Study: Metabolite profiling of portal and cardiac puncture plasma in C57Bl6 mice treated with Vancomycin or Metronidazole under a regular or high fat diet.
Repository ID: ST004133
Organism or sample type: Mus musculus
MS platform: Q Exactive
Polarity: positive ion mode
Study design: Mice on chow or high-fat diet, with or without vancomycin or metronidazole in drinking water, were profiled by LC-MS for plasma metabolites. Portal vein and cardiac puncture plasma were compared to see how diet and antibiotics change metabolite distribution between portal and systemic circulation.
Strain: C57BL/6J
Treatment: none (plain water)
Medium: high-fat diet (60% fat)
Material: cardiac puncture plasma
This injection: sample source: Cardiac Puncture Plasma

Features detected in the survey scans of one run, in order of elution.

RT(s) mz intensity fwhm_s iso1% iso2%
100 490.334 1.1e6 4 - -
100 438.193 1.0e6 6 - -
100 666.613 6.8e5 4 54 -
100 144.981 5.8e5 1 - -
100 578.255 4.2e5 4 - -
100 648.390 3.3e5 4 36 -
100 146.979 2.9e5 1 - -
100 559.379 1.9e5 4 - -
100 455.297 1.8e5 3 - -
100 187.125 1.7e5 80 - -
100 305.245 1.6e5 3 - -
101 165.090 3.1e5 4 - -
101 285.092 3.1e5 3 - -
101 147.116 2.7e5 3 - -
101 474.282 2.6e5 3 - -
101 481.273 1.9e5 3 - -
101 135.116 4.3e5 3 - -
101 453.164 1.5e6 2 28 -
101 223.987 7.7e5 4 - -
101 446.251 6.3e5 5 - -
101 243.209 4.0e5 3 - -
101 383.364 3.8e5 2 29 -
101 491.338 3.7e5 3 - -
101 175.147 3.5e5 3 - -
101 413.214 2.9e5 6 - -
101 121.100 2.9e5 3 - -
101 149.132 2.8e5 2 - -
101 441.280 2.3e5 3 - -
101 545.365 2.3e5 3 - -
101 257.224 2.2e5 2 - -
101 131.533 2.1e5 7 - -
101 432.291 1.6e5 5 - -
101 476.319 1.1e6 4 30 -
101 459.292 9.4e5 4 - -
101 562.390 8.8e5 4 41 -
101 161.131 5.4e5 3 - -
101 283.142 3.1e5 8 - -
101 614.239 2.7e5 4 40 -
101 411.214 2.1e5 4 - -
101 219.209 2.1e5 2 - -
101 203.178 1.9e5 2 - -
101 463.375 1.9e5 4 - -
101 429.224 1.8e5 2 - -
101 430.218 1.7e5 4 - -
101 359.157 1.7e5 1 - -
102 391.282 2.2e6 3 27 -
102 553.331 2.0e6 3 31 -
102 467.258 1.8e6 4 34 -
102 513.339 1.6e6 4 - -
102 373.271 1.5e6 3 22 -
102 576.406 1.1e6 4 37 8
102 502.240 9.3e5 4 28 -
102 299.147 5.1e5 3 - -
102 634.374 3.3e5 4 35 -
102 261.110 3.1e5 4 - -
102 416.189 2.6e5 2 - -
102 165.075 3.3e5 3 - -
102 313.319 6.2e5 5 32 -
102 453.243 3.6e5 3 - -
102 629.509 2.0e5 2 - -
102 429.188 2.0e5 2 - -
102 115.053 1.6e5 2 - -
102 428.269 9.8e5 4 - -
102 413.250 8.0e5 3 25 -
102 499.322 5.5e5 4 41 -
102 251.126 4.3e5 7 - -
102 539.316 4.3e5 3 - -
102 489.322 3.6e5 3 - -
102 634.446 3.4e5 3 - -
102 449.145 3.4e5 3 - -
102 355.261 3.2e5 3 - -
102 335.234 3.0e5 3 - -
102 86.096 2.9e5 1 - -
102 418.276 2.2e5 4 - -
102 546.360 1.9e5 2 - -
102 123.116 1.7e5 4 - -
102 399.323 1.7e5 2 - -
103 517.334 8.5e5 3 - -
103 474.303 8.1e5 5 - -
103 418.249 7.2e5 2 - -
103 334.220 5.1e5 5 27 -
103 317.193 5.1e5 5 - -
103 514.342 4.9e5 4 - -
103 647.538 4.8e5 2 42 -
103 180.101 3.8e5 3 - -
103 478.202 2.2e5 1 - -
103 409.328 1.9e5 1 - -
103 439.227 7.7e5 3 25 -
103 416.183 4.3e5 6 - -
103 325.250 4.2e5 2 - -
103 219.194 3.5e5 3 - -
103 345.224 3.1e5 2 - -
103 620.358 3.1e5 4 42 -
103 522.235 2.9e5 3 - -
103 83.060 2.8e5 4 - -
103 611.498 2.7e5 2 56 -
103 271.203 2.5e5 2 - -
103 203.105 1.9e5 3 - -
103 121.091 1.7e5 3 - -
103 592.327 1.6e5 2 - -
103 399.234 1.3e6 3 19 -
103 458.271 6.3e5 2 37 -
103 448.324 4.9e5 4 - -
103 294.152 3.6e5 5 - -
103 277.105 2.5e5 5 - -
103 362.251 2.4e5 3 - -
103 435.311 2.1e5 3 - -
103 394.223 1.9e5 2 - -
103 253.193 1.8e5 2 - -
103 655.270 1.6e5 5 - -
104 525.300 2.5e6 3 27 7
104 277.126 1.5e6 5 16 31
104 488.319 9.1e5 5 - -
104 103.800 8.2e5 6 - -
104 431.296 6.3e5 5 - -
104 462.199 4.9e5 3 28 -
104 418.173 3.9e5 3 - -
104 331.209 2.7e5 4 - -
104 413.287 2.2e5 5 - -
104 439.196 2.1e5 1 - -
104 301.152 1.8e5 2 - -
104 173.095 1.7e5 6 - -
104 133.100 1.7e5 3 - -
104 422.262 1.6e5 3 - -
104 503.318 2.3e6 3 30 -
104 418.217 1.4e6 7 12 -
104 646.535 1.0e6 3 - -
104 465.242 5.8e5 4 35 -
104 274.199 3.5e5 7 - -
104 331.245 3.4e5 3 - -
104 157.049 3.3e5 4 - -
104 451.228 3.3e5 3 - -
104 117.069 2.2e5 6 - -
104 429.282 1.6e5 3 - -
104 425.211 5.5e5 3 - -
104 606.417 3.8e5 3 52 -
104 399.271 3.3e5 3 - -
104 411.233 2.7e5 4 - -
104 345.261 2.5e5 5 - -
104 489.303 2.3e6 3 23 -
104 120.088 2.2e6 7 - -
104 471.292 2.1e6 3 27 -
104 648.623 1.6e6 3 49 -
104 285.288 1.5e6 5 21 -
104 511.284 9.6e5 3 27 -
104 385.219 7.9e5 3 22 -
104 329.147 7.6e5 6 24 -
104 136.083 7.4e5 10 - -
104 147.064 6.8e5 9 - -
104 630.612 6.2e5 3 59 -
104 388.157 5.7e5 3 - -
104 296.119 4.4e5 6 - -
104 203.090 4.4e5 5 - -
104 430.240 3.7e5 3 - -
104 129.054 3.7e5 6 - -
104 425.249 2.8e5 4 - -
104 404.261 2.3e5 2 - -
104 129.090 2.1e5 3 - -
104 388.266 2.0e5 5 - -
104 687.296 1.8e5 2 - -
104 448.229 1.7e5 2 - -
105 497.269 1.3e6 3 28 -
105 403.266 5.8e5 4 - -
105 650.639 5.1e5 3 49 -
105 411.196 4.8e5 3 - -
105 313.235 3.3e5 4 - -
105 214.121 2.5e5 3 - -
105 372.152 2.4e5 2 - -
105 348.235 2.2e5 3 - -
105 671.266 1.8e5 2 - -
105 420.293 8.4e5 3 23 -
105 299.219 6.6e5 3 12 -
105 385.256 5.7e5 3 31 -
105 604.598 4.6e5 3 51 -
105 371.204 4.6e5 3 - -
105 636.623 3.9e5 3 44 -
105 369.179 3.8e5 4 - -
105 646.607 3.3e5 2 54 -
105 265.102 3.3e5 3 - -
105 302.230 3.1e5 5 - -
105 487.287 2.1e5 2 - -
105 267.170 1.7e6 3 14 -
105 622.608 1.4e6 3 42 18
105 133.064 1.2e6 11 12 -
105 256.189 9.6e5 3 - -
105 317.230 8.0e5 4 17 -
105 156.137 7.5e5 3 - -
105 437.211 3.7e5 4 - -
105 211.108 3.1e5 2 - -
105 306.189 3.0e5 5 - -
105 634.608 2.7e5 2 58 -
105 405.162 2.3e5 2 - -
105 357.188 2.1e5 3 - -
105 297.204 2.0e5 5 - -
105 309.131 1.7e5 4 - -
105 392.225 1.7e6 2 20 -
105 375.199 9.9e5 2 17 -
105 346.220 6.7e5 4 - -
105 620.592 6.3e5 3 54 -
105 389.251 5.1e5 4 - -
